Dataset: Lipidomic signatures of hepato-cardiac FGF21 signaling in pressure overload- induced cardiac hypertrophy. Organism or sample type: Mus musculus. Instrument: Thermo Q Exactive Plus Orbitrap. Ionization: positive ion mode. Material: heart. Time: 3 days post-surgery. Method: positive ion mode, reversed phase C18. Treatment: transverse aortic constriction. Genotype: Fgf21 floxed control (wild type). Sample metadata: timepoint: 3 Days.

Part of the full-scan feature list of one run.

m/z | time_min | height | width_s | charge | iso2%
224.128 | 8.83 | 1.2e6 | 6 | - | -
822.600 | 8.83 | 7.4e5 | 12 | 1 | 16
279.158 | 8.83 | 1.7e5 | 35 | - | -
783.064 | 8.83 | 1.7e5 | 10 | - | -
305.303 | 8.83 | 1.2e5 | 26 | - | -
863.506 | 8.83 | 1.2e5 | 16 | - | -
196.133 | 8.83 | 9.7e4 | 27 | - | -
326.378 | 8.83 | 6.6e4 | 6 | - | -
169.170 | 8.85 | 1.1e6 | 6 | - | -
563.391 | 8.85 | 4.6e5 | 11 | - | -
781.591 | 8.85 | 4.0e5 | 17 | - | -
1162.354 | 8.85 | 2.1e5 | 9 | - | -
371.315 | 8.85 | 1.5e5 | 28 | - | -
865.578 | 8.85 | 1.1e5 | 9 | - | -
788.541 | 8.85 | 1.0e5 | 7 | - | -
230.247 | 8.85 | 1.0e5 | 13 | - | -
458.347 | 8.85 | 8.2e4 | 9 | - | -
374.217 | 8.85 | 6.3e4 | 7 | - | -
730.539 | 8.87 | 6.0e5 | 10 | 1 | 19
190.270 | 8.87 | 4.8e5 | 12 | - | -
190.268 | 8.87 | 2.2e5 | 14 | - | -
761.276 | 8.87 | 2.0e5 | 13 | 1 | -
714.500 | 8.87 | 1.8e5 | 11 | - | -
1168.832 | 8.87 | 1.7e5 | 7 | 2 | -
837.592 | 8.87 | 1.6e5 | 12 | - | -
452.394 | 8.87 | 1.2e5 | 23 | - | -
536.126 | 8.87 | 1.1e5 | 10 | - | -
346.222 | 8.87 | 9.8e4 | 20 | - | -
313.273 | 8.87 | 8.9e4 | 22 | - | -
176.128 | 8.87 | 8.5e4 | 21 | - | -
316.211 | 8.87 | 6.3e4 | 16 | - | -
798.599 | 8.89 | 5.8e5 | 17 | - | -
706.575 | 8.89 | 4.0e5 | 17 | 1 | -
789.545 | 8.89 | 1.3e5 | 9 | - | -
180.138 | 8.89 | 1.2e5 | 26 | - | -
153.091 | 8.89 | 9.5e4 | 21 | - | -
759.998 | 8.89 | 8.8e4 | 12 | - | -
372.222 | 8.89 | 8.3e4 | 22 | - | -
704.515 | 8.89 | 8.3e4 | 19 | - | -
258.279 | 8.89 | 7.6e4 | 14 | - | -
298.185 | 8.89 | 6.9e4 | 16 | - | -
478.292 | 8.89 | 6.5e4 | 11 | - | -
181.122 | 8.89 | 6.3e4 | 16 | - | -
187.180 | 8.89 | 6.2e4 | 8 | - | -
799.542 | 8.90 | 2.6e5 | 17 | - | -
761.265 | 8.90 | 2.1e5 | 9 | 1 | -
771.572 | 8.90 | 2.1e5 | 13 | - | -
760.350 | 8.90 | 2.0e5 | 8 | - | -
1486.117 | 8.90 | 1.9e5 | 14 | - | -
636.973 | 8.90 | 1.7e5 | 6 | - | -
256.263 | 8.90 | 8.5e4 | 21 | - | -
242.259 | 8.90 | 8.1e4 | 15 | - | -
162.127 | 8.90 | 7.6e4 | 10 | - | -
183.078 | 8.90 | 7.4e4 | 14 | - | -
184.181 | 8.92 | 1.8e5 | 33 | - | -
820.643 | 8.92 | 1.7e5 | 19 | - | -
161.107 | 8.92 | 1.6e5 | 29 | - | -
211.133 | 8.92 | 1.1e5 | 12 | - | -
522.597 | 8.92 | 1.0e5 | 9 | - | -
1488.124 | 8.92 | 9.7e4 | 6 | - | -
432.280 | 8.92 | 8.0e4 | 24 | - | -
418.279 | 8.92 | 7.2e4 | 10 | - | -
158.165 | 8.92 | 6.6e4 | 16 | - | -
820.585 | 8.94 | 8.1e5 | 12 | 1 | -
528.410 | 8.94 | 1.7e5 | 8 | - | -
152.070 | 8.94 | 1.2e5 | 31 | - | -
538.519 | 8.96 | 1.3e6 | 9 | 1 | -
520.508 | 8.96 | 9.0e5 | 9 | 1 | 7
765.599 | 8.96 | 2.6e5 | 16 | - | -
213.112 | 8.96 | 7.6e4 | 9 | - | -
818.637 | 8.97 | 1.3e6 | 21 | 1 | -
780.588 | 8.97 | 6.6e5 | 17 | - | -
799.604 | 8.97 | 2.7e5 | 16 | - | -
877.662 | 8.97 | 1.8e5 | 8 | - | -
194.201 | 8.97 | 1.5e5 | 10 | - | -
1492.072 | 8.97 | 9.9e4 | 4 | - | -
820.619 | 8.99 | 9.8e5 | 13 | 1 | -
768.553 | 8.99 | 8.6e5 | 12 | 1 | -
783.637 | 8.99 | 8.4e5 | 15 | 1 | -
862.631 | 8.99 | 4.4e5 | 12 | 1 | -
194.080 | 8.99 | 2.9e5 | 12 | - | -
707.580 | 8.99 | 1.7e5 | 5 | - | -
194.208 | 8.99 | 1.2e5 | 7 | - | -
194.199 | 8.99 | 9.3e4 | 7 | - | -
758.571 | 9.02 | 1.3e6 | 22 | 1 | -
814.534 | 9.02 | 1.1e6 | 30 | - | -
163.075 | 9.02 | 3.1e5 | 4 | - | -
833.585 | 9.02 | 2.9e5 | 8 | - | -
194.077 | 9.02 | 1.8e5 | 10 | - | -
196.368 | 9.02 | 1.1e5 | 6 | - | -
788.560 | 9.04 | 3.3e5 | 5 | - | -
893.652 | 9.04 | 2.9e5 | 16 | - | -
614.442 | 9.04 | 2.0e5 | 9 | - | -
732.556 | 9.04 | 1.9e5 | 9 | - | -
196.248 | 9.04 | 1.8e5 | 8 | - | -
196.246 | 9.04 | 1.7e5 | 6 | - | -
795.607 | 9.06 | 8.7e5 | 19 | 1 | -
778.577 | 9.06 | 8.6e5 | 13 | 1 | -
806.605 | 9.06 | 6.1e5 | 11 | - | -
907.690 | 9.06 | 4.6e5 | 11 | - | -
200.500 | 9.06 | 2.4e5 | 11 | - | -
865.641 | 9.06 | 2.3e5 | 10 | - | -
653.505 | 9.06 | 1.9e5 | 16 | - | -
341.304 | 9.06 | 1.4e5 | 10 | - | -
879.636 | 9.08 | 3.9e5 | 13 | 1 | -
793.288 | 9.08 | 3.3e5 | 7 | - | -
927.678 | 9.08 | 2.9e5 | 8 | - | -
200.502 | 9.08 | 2.8e5 | 9 | - | -
651.505 | 9.10 | 1.1e6 | 6 | - | -
200.375 | 9.10 | 6.5e5 | 11 | - | -
200.498 | 9.10 | 4.3e5 | 9 | - | -
200.372 | 9.10 | 4.0e5 | 9 | - | -
198.263 | 9.10 | 3.9e5 | 11 | - | -
789.564 | 9.10 | 3.4e5 | 7 | - | -
809.843 | 9.10 | 3.2e5 | 6 | 2 | -
200.495 | 9.10 | 2.2e5 | 11 | - | -
733.594 | 9.10 | 2.1e5 | 8 | - | -
200.621 | 9.10 | 1.3e5 | 8 | - | -
868.652 | 9.12 | 1.1e6 | 25 | 1 | 21
651.518 | 9.12 | 4.2e5 | 8 | - | -
202.775 | 9.12 | 3.0e5 | 9 | - | -
791.821 | 9.12 | 2.9e5 | 12 | - | -
200.625 | 9.12 | 2.1e5 | 6 | - | -
198.261 | 9.12 | 2.0e5 | 12 | - | -
197.392 | 9.12 | 1.9e5 | 8 | - | -
652.518 | 9.13 | 4.9e5 | 4 | 1 | -
732.591 | 9.13 | 2.6e5 | 17 | - | -
868.632 | 9.13 | 1.9e5 | 20 | - | -
894.656 | 9.13 | 1.9e5 | 12 | - | -
202.772 | 9.13 | 1.9e5 | 11 | - | -
161.107 | 9.13 | 1.8e5 | 35 | - | -
197.390 | 9.13 | 1.6e5 | 11 | - | -
652.503 | 9.15 | 4.9e5 | 5 | - | -
759.629 | 9.16 | 8.8e5 | 18 | - | -
815.537 | 9.16 | 5.8e5 | 31 | - | -
830.567 | 9.16 | 2.4e5 | 25 | - | -
652.491 | 9.16 | 2.4e5 | 13 | - | -
226.120 | 9.16 | 2.3e5 | 9 | - | -
772.614 | 9.16 | 1.4e5 | 6 | - | -
199.743 | 9.16 | 9.5e4 | 7 | - | -
846.635 | 9.17 | 6.7e5 | 11 | 1 | -
579.534 | 9.17 | 2.9e5 | 12 | - | -
703.546 | 9.17 | 2.6e5 | 6 | - | -
702.544 | 9.17 | 2.5e5 | 9 | - | -
796.611 | 9.17 | 2.0e5 | 3 | - | -
205.863 | 9.17 | 9.5e4 | 6 | - | -
790.560 | 9.19 | 1.1e6 | 15 | 1 | -
809.654 | 9.19 | 4.9e5 | 10 | - | -
372.222 | 9.19 | 1.1e5 | 19 | - | -
738.544 | 9.22 | 4.0e5 | 9 | 1 | -
848.596 | 9.22 | 1.9e5 | 15 | - | -
195.122 | 9.22 | 1.8e5 | 20 | - | -
747.720 | 9.22 | 1.8e5 | 8 | - | -
1484.065 | 9.22 | 1.1e5 | 6 | - | -
605.550 | 9.24 | 1.2e6 | 13 | 1 | 13
692.523 | 9.24 | 1.1e6 | 10 | 1 | 8
832.582 | 9.24 | 9.5e5 | 22 | 1 | -
748.727 | 9.24 | 3.4e5 | 8 | 1 | 27
652.551 | 9.26 | 1.5e5 | 8 | - | -
256.263 | 9.26 | 7.4e4 | 19 | - | -
185.165 | 9.26 | 6.9e4 | 6 | - | -
213.159 | 9.26 | 6.2e4 | 10 | - | -
794.591 | 9.29 | 3.1e5 | 12 | 1 | -
809.569 | 9.29 | 9.1e4 | 10 | - | -
272.185 | 9.29 | 6.7e4 | 231 | - | -
416.249 | 9.29 | 6.7e4 | 229 | - | -
352.232 | 9.29 | 6.6e4 | 15 | - | -
895.672 | 9.30 | 3.4e5 | 14 | 1 | -
708.556 | 9.30 | 1.5e5 | 10 | 1 | -
242.259 | 9.30 | 8.9e4 | 250 | - | -
894.646 | 9.30 | 8.1e4 | 10 | - | -
858.597 | 9.32 | 1.2e6 | 14 | 1 | 11
862.631 | 9.32 | 7.7e5 | 15 | 1 | 14
832.564 | 9.32 | 3.5e5 | 10 | 1 | -
874.571 | 9.32 | 1.7e5 | 11 | 1 | -
659.544 | 9.32 | 1.6e5 | 16 | - | -
195.122 | 9.32 | 1.5e5 | 6 | - | -
472.340 | 9.32 | 8.2e4 | 16 | - | -
629.786 | 9.32 | 7.9e4 | 14 | - | -
416.264 | 9.32 | 6.5e4 | 13 | - | -
182.190 | 9.32 | 6.4e4 | 27 | - | -
332.243 | 9.32 | 6.0e4 | 11 | - | -
798.541 | 9.34 | 7.7e4 | 13 | - | -
432.295 | 9.34 | 7.2e4 | 21 | - | -
673.628 | 9.34 | 6.5e4 | 5 | - | -
564.535 | 9.35 | 8.1e5 | 10 | 1 | 7
546.524 | 9.35 | 4.0e5 | 9 | 1 | -
772.526 | 9.35 | 1.1e5 | 12 | 1 | -
651.640 | 9.35 | 8.5e4 | 6 | - | -
665.656 | 9.35 | 6.1e4 | 5 | - | -
658.541 | 9.36 | 3.3e5 | 12 | - | -
818.635 | 9.36 | 2.4e5 | 13 | 1 | -
172.189 | 9.36 | 1.6e5 | 312 | - | -
388.269 | 9.36 | 8.9e4 | 21 | - | -
586.523 | 9.36 | 8.5e4 | 9 | - | -
855.639 | 9.36 | 7.4e4 | 17 | - | -
859.580 | 9.36 | 6.6e4 | 12 | - | -
446.311 | 9.36 | 6.5e4 | 15 | - | -
745.622 | 9.38 | 2.3e5 | 11 | - | -
942.669 | 9.38 | 1.4e5 | 11 | 2 | -
